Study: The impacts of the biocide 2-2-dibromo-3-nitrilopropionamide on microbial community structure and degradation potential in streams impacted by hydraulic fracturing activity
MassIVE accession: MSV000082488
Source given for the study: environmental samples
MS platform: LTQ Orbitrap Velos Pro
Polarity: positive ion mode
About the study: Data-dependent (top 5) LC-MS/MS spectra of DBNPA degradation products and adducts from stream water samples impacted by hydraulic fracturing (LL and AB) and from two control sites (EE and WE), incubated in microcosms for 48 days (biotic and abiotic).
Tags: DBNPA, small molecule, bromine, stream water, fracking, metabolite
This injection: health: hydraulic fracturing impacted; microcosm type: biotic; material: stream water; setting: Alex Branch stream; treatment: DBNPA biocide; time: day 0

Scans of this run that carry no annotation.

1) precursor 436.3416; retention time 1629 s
418.3253:11.4; 412.7577:5.5; 404.1227:5.1; 391.2842:100.0; 391.2026:6.8; 386.9756:4.7; 337.2313:47.9; 336.2288:28.8; 324.9131:12.8; 322.9140:11.3; 286.0224:4.9; 278.2237:4.5; 269.1140:4.6; 227.1950:13.6; 226.1913:18.7; 210.1495:6.8; 209.1648:6.2; 178.1643:5.1; 168.9469:4.6; 136.0051:5.8; 123.9171:5.3; 120.0235:21.1; 117.9952:6.8

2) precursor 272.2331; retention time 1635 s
256.1738:6.4; 256.1544:21.1; 255.1703:100.0; 255.1335:7.7; 254.9311:4.3; 241.1546:11.7; 229.0960:6.7; 136.0055:5.7; 120.0237:9.7

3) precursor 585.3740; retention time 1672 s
525.3282:7.3; 486.3638:100.0; 485.3608:21.9; 468.3528:64.0; 467.3501:12.2; 403.2171:45.2; 402.2138:27.9; 386.2746:66.7; 385.2710:38.8; 303.2009:9.1; 302.1970:11.4; 285.1900:45.4; 284.1867:61.9; 203.1113:6.0; 202.1080:13.0

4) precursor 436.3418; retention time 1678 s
418.3256:17.2; 417.3206:4.9; 400.2059:4.0; 391.2841:100.0; 377.6768:4.3; 373.2351:4.1; 337.2314:44.0; 336.2277:24.1; 324.9135:17.4; 322.9167:6.9; 227.1957:7.0; 226.1914:16.4; 214.0016:4.1; 212.2664:4.3; 210.9473:4.1; 210.1683:6.9; 210.1498:5.4; 209.1650:7.0; 200.0979:4.1; 200.0565:4.0; 148.8355:4.1; 120.0237:12.7

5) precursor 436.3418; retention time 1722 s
418.3249:25.9; 393.0318:6.3; 391.2841:100.0; 362.1674:5.6; 337.9760:6.0; 337.2314:62.1; 336.2277:27.9; 324.9134:11.6; 322.9153:9.9; 284.1483:5.4; 235.9593:5.2; 227.1947:10.4; 226.1915:22.7; 218.8742:5.5; 211.1521:5.2; 209.1648:10.4; 200.9130:5.1; 151.8728:4.6; 141.9037:6.1; 136.0055:5.8; 120.0234:15.1; 117.9952:8.6

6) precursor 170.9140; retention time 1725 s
170.9141:100.0; 163.1701:4.9; 152.9035:15.4; 146.1450:4.8; 137.1813:4.7; 136.0055:18.3; 120.0237:28.1; 115.8806:5.0; 81.9184:4.6; 66.0578:4.4; 57.9610:4.2; 57.0670:4.7; 54.0238:4.2; 52.0826:5.8; 52.0598:5.1

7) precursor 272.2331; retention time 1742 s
256.1734:24.3; 256.1542:10.7; 256.1180:11.0; 255.9118:13.9; 255.1701:100.0; 255.1354:14.0; 254.9307:8.7; 244.2078:5.3; 241.1541:18.6; 240.8061:6.8; 231.9980:8.0; 229.0963:30.0; 228.1216:8.1; 201.1232:5.6; 192.9916:10.9; 183.1772:5.4; 172.1281:7.9; 166.0831:5.4; 162.0074:5.6; 126.8941:5.7; 120.0236:43.3; 114.1274:14.4; 86.0233:4.9

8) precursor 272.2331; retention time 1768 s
259.1733:10.9; 258.1708:11.5; 255.1703:100.0; 244.9386:7.1; 244.8824:4.3; 226.9279:32.5; 202.1078:12.0; 192.9917:5.9; 190.9933:5.7; 190.9399:33.9; 128.1435:7.7; 126.1277:4.2; 120.0236:13.9; 117.9247:4.2

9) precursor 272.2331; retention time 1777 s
256.1738:31.8; 256.1546:13.8; 256.1180:15.6; 256.0595:7.5; 255.9117:9.5; 255.1699:100.0; 255.1339:24.3; 254.9311:18.7; 245.9263:9.6; 245.2094:6.7; 242.8843:6.5; 241.1544:24.6; 229.9820:11.8; 229.2395:7.3; 229.0958:28.2; 228.1222:12.1; 221.7968:6.4; 192.9919:9.3; 181.0080:6.9; 171.0383:7.3; 155.1600:6.3; 136.0057:21.1; 120.0235:34.2; 119.9729:7.9; 117.8752:6.3; 114.1275:9.4; 107.9990:6.2; 103.0054:6.8

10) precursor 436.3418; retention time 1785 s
418.3254:51.3; 418.1916:23.7; 417.3226:11.0; 400.1810:9.4; 394.2660:6.5; 391.9335:6.3; 391.2841:100.0; 362.1655:34.4; 344.1550:65.4; 343.1516:14.7; 337.2317:99.7; 336.2280:92.5; 323.9185:9.4; 322.9145:19.2; 252.1525:18.0; 251.7875:6.2; 251.1497:15.7; 227.1947:30.2; 226.1914:32.7; 211.1524:10.1; 210.1682:13.5; 209.1649:18.8; 182.8604:7.1; 160.1050:7.3; 159.1015:10.7; 140.9276:6.3; 120.0236:22.3; 117.9948:7.9

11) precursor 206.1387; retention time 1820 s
172.1570:100.0; 136.0056:5.8; 120.0236:11.2

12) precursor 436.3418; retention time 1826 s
418.3256:28.8; 418.1917:36.3; 417.3223:22.3; 400.1813:7.9; 391.2845:36.1; 362.1656:46.6; 361.1622:9.1; 344.1552:100.0; 343.1519:18.4; 337.2311:60.8; 336.2281:69.2; 326.1428:5.2; 324.9120:12.0; 322.9160:6.6; 270.1175:7.1; 269.1163:5.5; 252.1525:32.0; 252.1074:9.2; 251.1488:14.8; 227.1950:18.8; 226.1912:40.3; 216.1315:6.6; 211.1525:5.7; 210.1686:8.4; 210.1485:10.5; 209.1646:17.0; 159.1013:9.6; 120.0236:12.2

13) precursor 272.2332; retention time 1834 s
270.2359:5.3; 262.1889:4.4; 255.1703:100.0; 244.2010:6.4; 231.9970:4.6; 226.9276:11.9; 226.0657:6.6; 199.2180:5.7; 192.9921:7.4; 190.9401:24.7; 128.1434:6.6; 120.8528:4.7; 120.0236:21.8; 110.0708:4.1; 97.0788:4.5

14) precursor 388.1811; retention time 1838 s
380.4526:5.6; 370.2328:43.9; 370.2094:6.4; 370.0902:10.7; 369.2377:33.5; 356.2278:9.4; 355.2234:7.8; 353.2061:15.1; 343.2223:31.1; 342.2204:100.0; 341.2160:13.3; 325.1124:7.2; 307.1755:13.1; 299.9023:6.0; 284.8500:5.2; 235.9514:7.3; 230.2772:5.4; 196.9593:5.1; 196.7966:5.4; 187.9791:6.0; 170.9526:5.0; 169.1801:5.7; 150.0388:5.6; 136.0053:7.0; 125.8487:7.0; 120.0235:41.0; 118.0821:5.6; 117.9945:8.3

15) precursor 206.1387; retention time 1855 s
188.9063:6.0; 188.1282:5.1; 178.1229:6.4; 172.1570:100.0; 136.0054:7.1; 132.1017:5.2; 120.0235:17.1

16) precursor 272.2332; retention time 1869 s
255.1703:100.0; 254.1859:12.3; 244.2019:6.5; 243.0997:4.5; 240.1230:10.5; 227.1759:4.8; 226.9275:20.8; 209.1629:7.1; 192.9920:10.3; 190.9942:9.7; 190.9397:8.0; 153.0781:4.4; 128.1437:5.6; 120.0235:17.3

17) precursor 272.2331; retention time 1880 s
256.1737:28.7; 256.1545:72.2; 256.1183:9.0; 255.9115:10.9; 255.1700:100.0; 255.1331:12.2; 255.0763:6.9; 254.9330:8.7; 241.1554:9.0; 241.1263:9.1; 231.9965:10.5; 229.9812:6.6; 229.0960:34.4; 228.0631:5.6; 223.0878:5.1; 205.8568:5.0; 201.9747:8.1; 199.9074:6.7; 196.1247:5.1; 192.9916:21.7; 153.0781:10.2; 136.0058:12.8; 128.1436:7.3; 120.0236:69.6; 95.8803:5.6; 82.9457:5.3; 82.0017:5.0; 80.8957:5.7

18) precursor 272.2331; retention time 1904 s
255.1702:100.0; 255.0802:4.9; 250.1544:67.9; 240.1228:80.8; 237.8505:4.6; 230.1391:11.6; 227.9954:4.8; 227.1696:4.5; 226.9277:15.9; 223.8066:4.7; 192.9922:12.8; 190.9934:11.1; 134.8626:5.5; 128.1435:16.9; 120.0237:20.5; 64.0317:4.6

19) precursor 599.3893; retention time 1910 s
500.3049:88.2; 499.3015:100.0; 468.3514:30.7; 467.3481:36.0; 460.2737:14.3; 459.2705:26.8; 386.2731:5.0; 385.2692:4.9; 367.2589:4.4; 327.2278:6.4; 303.1999:15.8; 302.1963:38.4; 299.2049:15.4; 298.2015:30.0; 242.1388:6.6; 217.1265:20.1; 216.1232:80.5; 202.1073:7.0; 185.1730:5.4; 184.1698:16.3

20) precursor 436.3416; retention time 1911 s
418.3260:39.3; 417.3227:14.7; 391.2839:28.8; 344.1542:7.8; 337.2313:100.0; 336.2278:61.8; 324.9122:10.3; 323.9183:4.8; 322.9143:4.5; 251.1491:4.2; 227.1949:19.9; 226.1914:41.2; 211.1525:4.8; 210.9488:4.3; 210.1678:11.4; 210.1486:18.7; 209.1647:21.9; 149.8876:4.1; 120.0236:9.9

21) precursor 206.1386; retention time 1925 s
178.1225:7.8; 172.1570:100.0; 165.9114:4.0; 136.0057:4.9; 132.1020:5.5; 120.0236:25.6

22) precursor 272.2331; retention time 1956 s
256.1734:17.3; 256.1542:86.8; 256.1177:6.8; 255.9126:12.3; 255.1702:100.0; 255.1330:18.5; 255.0764:8.2; 235.2929:6.9; 231.9967:12.8; 229.9806:10.2; 229.0959:32.3; 228.1231:9.8; 227.1754:18.6; 215.9565:6.2; 210.1486:6.7; 209.1647:32.7; 199.8474:6.1; 197.7637:5.5; 168.9823:5.2; 158.0665:6.7; 153.0786:16.8; 136.0052:12.1; 121.8628:5.6; 120.0236:27.7; 114.0157:4.8; 103.9171:5.4

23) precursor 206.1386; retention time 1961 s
190.8331:4.7; 188.9057:7.1; 185.2017:7.5; 178.1227:13.2; 172.1570:100.0; 165.9121:6.3; 142.0188:9.6; 136.0055:8.5; 132.1017:9.2; 123.8899:4.6; 120.0235:23.6; 119.8628:4.6; 113.8909:5.0; 106.1152:5.0; 67.0360:5.6; 61.0081:5.3; 58.9658:4.3; 57.9898:5.0

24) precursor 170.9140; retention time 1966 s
170.9140:100.0; 162.1125:5.2; 152.9032:14.4; 148.9390:5.4; 146.1322:4.8; 143.1042:5.4; 136.1113:4.6; 136.0059:10.4; 120.0237:28.0; 107.0505:4.7; 73.9864:4.4; 68.0995:4.8; 65.0085:4.5; 61.9456:6.0; 51.9114:4.9

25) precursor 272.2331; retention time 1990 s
256.1739:21.8; 256.1543:26.3; 256.1170:4.8; 256.0211:5.7; 255.1908:6.2; 255.1701:100.0; 255.1335:15.8; 246.0124:4.3; 243.9850:4.9; 241.1546:16.0; 231.9968:26.0; 229.9813:7.6; 229.0958:19.5; 228.1217:4.4; 227.1753:11.8; 223.1802:5.1; 209.1649:17.0; 202.9573:9.7; 192.9919:7.8; 153.0787:19.7; 136.0055:6.5; 120.0235:19.6

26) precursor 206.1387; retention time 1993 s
188.9056:8.6; 178.1224:11.4; 178.0845:7.2; 175.1873:5.5; 172.1570:100.0; 136.0058:10.9; 132.1017:12.3; 124.8549:5.1; 120.0236:35.3; 104.9953:4.7; 92.1048:5.6

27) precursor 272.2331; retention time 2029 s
261.3248:4.6; 256.1747:18.8; 256.1546:34.6; 256.1165:6.2; 256.0627:6.7; 255.1702:100.0; 255.1337:20.2; 252.9705:4.4; 250.8797:5.3; 247.9413:4.4; 245.9266:4.5; 241.1548:16.6; 237.2381:5.2; 229.0964:16.1; 227.1748:9.6; 209.1649:15.1; 192.9922:13.6; 183.0349:4.4; 177.0206:5.0; 136.0056:11.4; 123.0444:4.5; 120.0236:29.8; 112.0452:5.1; 101.0473:4.3; 100.0755:8.8; 90.9626:4.4

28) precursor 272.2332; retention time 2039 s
270.3374:5.1; 255.1703:100.0; 254.1846:7.2; 254.0934:4.4; 244.9365:5.4; 226.9277:16.8; 226.9038:5.6; 209.1654:7.0; 192.9920:9.5; 190.9939:13.5; 165.1028:5.9; 136.0055:5.8; 128.1436:13.6; 122.9766:4.4; 120.0236:23.0; 119.1245:4.1; 116.0406:4.3; 100.1126:4.8; 71.9499:4.6; 69.9252:4.4; 65.0403:5.4

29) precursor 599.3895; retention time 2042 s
538.3378:14.2; 468.3513:16.8; 467.3482:100.0; 424.3058:7.9; 417.2317:6.3; 416.2281:75.7; 386.2736:8.3; 385.2699:95.8; 324.2171:4.3; 302.1963:54.8; 299.2049:7.3; 298.2015:76.0; 242.1389:5.5; 216.1232:91.4; 202.1075:7.6

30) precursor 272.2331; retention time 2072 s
255.1703:100.0; 254.9315:5.9; 244.2020:5.8; 240.1232:6.2; 229.0965:6.6; 226.9280:16.9; 226.0640:5.7; 219.2540:4.0; 209.1637:6.3; 203.9671:4.1; 199.2162:7.4; 192.9916:20.0; 190.9942:16.9; 136.0056:11.8; 128.1436:15.3; 127.0644:5.1; 123.9622:4.1; 120.0236:30.1; 117.9946:4.0

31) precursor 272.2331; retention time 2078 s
259.9391:4.5; 256.1736:20.3; 256.1537:20.4; 256.1179:12.5; 255.1703:100.0; 255.1336:13.2; 252.1940:4.4; 245.9258:6.9; 244.1986:5.6; 241.1550:16.9; 229.0957:29.8; 228.1240:9.0; 227.1748:10.0; 220.1777:4.5; 219.9403:4.9; 209.1647:14.4; 192.9919:23.8; 136.0057:5.3; 128.1329:4.6; 120.9716:4.5; 120.0237:19.2; 117.9952:7.4; 108.8847:4.2; 94.9982:4.6; 90.0882:5.4

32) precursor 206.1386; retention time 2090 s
188.0702:7.6; 185.9234:6.3; 178.1223:14.1; 172.1569:100.0; 165.9120:6.5; 160.8128:5.5; 142.0191:6.2; 136.0056:13.7; 120.0235:37.2; 117.9954:7.7; 96.0321:5.5; 84.0474:5.7; 82.8919:4.8; 64.9715:5.5; 59.9173:5.1; 58.0647:5.8; 57.0547:5.7; 54.9156:5.6; 52.9506:5.1

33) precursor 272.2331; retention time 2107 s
269.0009:4.8; 265.2482:5.4; 260.1563:4.6; 256.1737:22.2; 256.1544:30.0; 256.1183:6.1; 255.9129:10.3; 255.1701:100.0; 255.1338:10.1; 254.9307:8.9; 241.1547:15.8; 229.0959:35.0; 227.1759:5.0; 225.9245:6.7; 209.1632:18.6; 201.9674:5.2; 192.9920:27.4; 191.9473:5.5; 177.8686:5.5; 171.1333:6.2; 136.0057:10.3; 120.0236:33.2; 117.1498:5.0; 88.0040:4.5; 84.0678:4.9

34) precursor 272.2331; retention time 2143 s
263.8018:5.6; 256.1740:25.5; 256.1543:46.4; 256.1147:5.7; 256.0197:7.3; 255.9968:9.5; 255.9120:13.4; 255.1700:100.0; 255.1331:12.7; 254.9291:7.9; 246.0437:7.2; 241.1546:11.3; 229.0957:52.0; 227.1756:7.1; 209.1652:11.4; 202.9396:5.6; 201.9732:7.2; 198.9705:6.3; 192.9921:41.7; 191.8549:5.6; 186.9908:5.5; 157.0009:7.0; 152.0939:5.7; 141.1443:6.0; 136.0054:14.2; 120.0236:44.4; 117.9956:6.7; 83.1007:7.2

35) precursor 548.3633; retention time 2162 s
504.3104:14.8; 503.3071:100.0; 459.2809:7.2; 415.2544:5.9; 309.1913:4.7

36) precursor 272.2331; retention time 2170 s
255.1702:100.0; 253.8419:6.2; 240.1228:13.7; 240.0248:6.1; 235.1361:6.3; 226.9281:15.7; 204.8614:5.2; 198.8138:8.3; 192.9919:28.2; 190.9943:34.4; 190.9388:8.1; 165.1021:9.7; 128.1436:15.9; 120.0236:17.1; 118.9971:5.1; 93.0986:6.2; 90.0810:6.6; 67.8846:5.3; 65.0965:7.5; 63.0725:5.2

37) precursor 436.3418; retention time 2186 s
436.3365:9.0; 418.3255:34.7; 417.3225:28.1; 337.2316:74.5; 336.2281:100.0; 335.2445:4.3; 227.1948:21.8; 226.1914:57.4; 211.1522:6.1; 210.1682:8.7; 210.1489:16.6; 209.1649:22.2

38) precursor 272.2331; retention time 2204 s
255.1703:100.0; 254.1384:6.8; 240.1228:10.3; 229.0957:6.8; 226.9282:16.9; 209.1644:5.3; 203.7584:4.6; 193.0412:4.4; 192.9920:46.2; 190.9939:33.7; 190.9394:4.7; 177.9291:4.4; 165.1023:12.6; 136.0059:5.8; 133.9886:4.8; 128.1432:12.5; 126.1284:4.7; 121.8316:4.7; 120.0235:21.4; 114.9286:4.7; 77.9962:4.2; 75.0917:4.0; 61.0335:4.9

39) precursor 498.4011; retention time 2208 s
498.4031:27.7; 481.9721:26.1; 481.3769:13.6; 481.3401:6.5; 481.1038:25.0; 480.9872:100.0; 480.3284:27.9; 480.2943:5.2; 479.9909:22.7; 463.3652:5.9; 455.9917:5.8; 453.3463:12.7; 419.0888:4.6; 418.0814:20.4; 417.0738:7.7; 400.0707:9.2; 371.3392:10.7; 337.2141:5.6; 323.0172:4.5; 159.0926:7.0

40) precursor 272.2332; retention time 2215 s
264.1833:16.8; 256.1735:25.0; 256.1548:37.6; 256.1184:12.6; 256.0587:7.5; 255.9964:20.0; 255.9133:15.9; 255.1699:100.0; 255.1329:26.8; 254.9303:10.2; 241.1552:16.5; 238.7598:7.6; 229.0960:45.7; 228.1233:11.7; 227.9929:8.0; 209.1655:13.1; 201.9743:12.7; 192.9921:70.8; 191.9976:7.6; 185.8589:7.1; 180.9935:6.9; 167.2036:7.6; 136.0061:16.1; 128.1436:11.4; 123.9705:7.2; 123.0570:6.9; 120.0236:27.0; 115.0577:7.4

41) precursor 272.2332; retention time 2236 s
255.1702:100.0; 253.8958:10.1; 248.8906:8.3; 234.9087:5.7; 226.9273:18.1; 209.1646:6.0; 205.9667:5.4; 201.9726:4.7; 192.9920:51.0; 190.9942:58.2; 190.9402:9.2; 177.7985:5.1; 165.1022:9.5; 161.9856:4.8; 161.8663:5.5; 158.9771:5.0; 128.1439:8.5; 126.0259:5.9; 120.0236:34.8; 114.0057:5.4; 76.0728:5.1; 74.9587:5.3

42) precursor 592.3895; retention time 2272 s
548.3389:26.5; 547.3352:100.0; 503.3093:8.6; 459.2827:6.7; 353.2190:5.0; 309.1925:5.5; 265.1661:4.0

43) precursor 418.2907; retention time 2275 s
402.0607:23.5; 401.0768:100.0; 400.7575:4.8; 375.0174:5.4; 373.2332:10.9; 339.2005:7.5; 336.2467:14.5; 335.2418:7.2; 210.1682:5.5; 209.1644:8.4; 120.0236:11.8

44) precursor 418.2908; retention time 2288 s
402.1476:4.7; 402.0614:39.1; 401.0767:100.0; 375.0191:6.1; 348.1345:5.3; 120.0235:10.3

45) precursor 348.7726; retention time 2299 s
348.7726:6.6; 343.3066:8.7; 341.2625:4.7; 340.7609:46.4; 340.2593:100.0; 337.2124:5.2; 331.2544:11.0; 321.0506:10.5; 285.2411:8.5; 277.2295:12.1; 276.7278:56.9; 228.1594:5.2; 227.1754:10.3; 210.1489:9.1

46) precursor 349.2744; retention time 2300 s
349.2740:18.1; 343.3065:5.8; 341.2624:5.7; 340.7609:42.6; 340.2593:100.0; 331.2543:7.4; 321.0506:6.6; 285.2410:7.5; 277.2295:10.3; 276.7278:43.2; 228.1594:4.1; 227.1754:7.5; 210.1489:7.3

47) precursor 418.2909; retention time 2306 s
402.0605:26.5; 401.0766:100.0; 400.3101:5.7; 400.1748:4.5; 397.0214:5.5; 383.0429:5.3; 375.0192:9.7; 373.2342:11.3; 368.0768:6.0; 365.1332:4.7; 348.2333:4.5; 336.2476:13.8; 316.7017:4.5; 297.9394:5.6; 289.3345:4.4; 268.1364:4.4; 254.2543:5.1; 252.3070:4.1; 197.2476:4.8; 196.9805:4.5; 183.1112:4.8; 174.7838:4.3; 120.0237:16.4

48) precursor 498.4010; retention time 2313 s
481.3384:100.0; 480.3544:27.6; 470.3701:14.5; 453.3436:4.5; 371.3018:14.9; 354.2388:17.2; 337.2121:14.9; 255.1703:10.7; 244.2020:9.4

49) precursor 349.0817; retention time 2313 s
349.0818:14.9; 340.7610:17.8; 340.2593:100.0; 331.0713:4.4; 321.0506:23.8; 303.0401:6.2; 276.7278:14.3

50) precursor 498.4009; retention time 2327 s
482.3417:100.0; 481.3580:28.9; 481.3025:17.6; 481.1044:4.2; 480.9864:7.3; 471.3734:11.3; 372.3051:10.2; 355.2419:12.4; 354.2387:8.4; 338.2156:7.7; 337.2123:8.3; 255.1701:5.1; 245.2057:4.9; 244.2022:4.9

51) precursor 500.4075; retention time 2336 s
483.3438:16.8; 483.2908:10.4; 482.3543:6.1; 482.3057:100.0; 482.1032:5.4; 481.9878:10.0; 464.2948:11.4; 456.3266:18.8; 455.3456:5.0; 455.2943:6.3; 454.3172:7.0; 444.2917:4.5; 424.3043:8.3; 386.3214:4.0; 383.2376:17.6; 382.2331:4.7; 356.2261:4.3; 355.2414:9.9; 338.2153:17.6; 337.2099:6.2; 336.2186:4.4; 241.1552:5.1
